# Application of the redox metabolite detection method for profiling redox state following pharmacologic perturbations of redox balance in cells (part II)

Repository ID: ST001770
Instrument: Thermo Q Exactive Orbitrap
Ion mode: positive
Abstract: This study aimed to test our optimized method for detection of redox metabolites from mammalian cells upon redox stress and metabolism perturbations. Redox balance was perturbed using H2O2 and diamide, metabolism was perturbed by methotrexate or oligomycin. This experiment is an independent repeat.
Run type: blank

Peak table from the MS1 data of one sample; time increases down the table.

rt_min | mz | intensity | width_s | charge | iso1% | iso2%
20.41 | 166.975 | 2.5e4 | 15 | - | - | -
20.41 | 261.242 | 2.4e4 | 20 | - | - | -
20.41 | 120.044 | 2.1e4 | 9 | - | - | -
20.41 | 131.162 | 2.1e4 | 15 | - | - | -
20.41 | 193.122 | 2.0e4 | 18 | - | - | -
20.41 | 116.107 | 1.9e4 | 9 | - | - | -
20.41 | 179.064 | 1.9e4 | 9 | - | - | -
20.45 | 244.934 | 2.9e4 | 44 | - | - | -
20.45 | 174.992 | 2.9e4 | 46 | - | - | -
20.45 | 226.097 | 2.6e4 | 26 | - | - | -
20.45 | 130.933 | 2.5e4 | 11 | - | - | -
20.45 | 447.345 | 2.4e4 | 13 | - | - | -
20.45 | 374.062 | 2.3e4 | 28 | - | - | -
20.45 | 238.143 | 2.1e4 | 9 | - | - | -
20.45 | 320.902 | 1.9e4 | 9 | - | - | -
20.45 | 137.060 | 1.8e4 | 11 | - | - | -
20.49 | 197.008 | 3.3e4 | 26 | - | - | -
20.49 | 476.197 | 2.4e4 | 18 | - | - | -
20.49 | 240.918 | 2.2e4 | 9 | - | - | -
20.49 | 111.055 | 2.2e4 | 9 | - | - | -
20.49 | 277.179 | 2.0e4 | 11 | - | - | -
20.49 | 129.066 | 1.8e4 | 9 | - | - | -
20.49 | 102.091 | 1.8e4 | 15 | - | - | -
20.52 | 158.081 | 2.9e4 | 18 | - | - | -
20.52 | 115.075 | 2.6e4 | 18 | - | - | -
20.52 | 225.196 | 2.5e4 | 24 | - | - | -
20.52 | 100.075 | 2.2e4 | 9 | - | - | -
20.52 | 217.106 | 2.2e4 | 9 | - | - | -
20.52 | 211.108 | 2.0e4 | 9 | - | - | -
20.56 | 197.153 | 2.9e4 | 31 | - | - | -
20.56 | 212.164 | 2.7e4 | 20 | - | - | -
20.56 | 218.954 | 2.4e4 | 11 | - | - | -
20.56 | 137.096 | 2.4e4 | 9 | - | - | -
20.56 | 162.953 | 2.0e4 | 15 | - | - | -
20.56 | 159.149 | 2.0e4 | 13 | - | - | -
20.60 | 204.226 | 2.9e4 | 22 | - | - | -
20.60 | 222.920 | 2.8e4 | 20 | - | - | -
20.60 | 138.055 | 2.5e4 | 9 | - | - | -
20.60 | 111.117 | 2.4e4 | 22 | - | - | -
20.60 | 157.086 | 2.3e4 | 42 | - | - | -
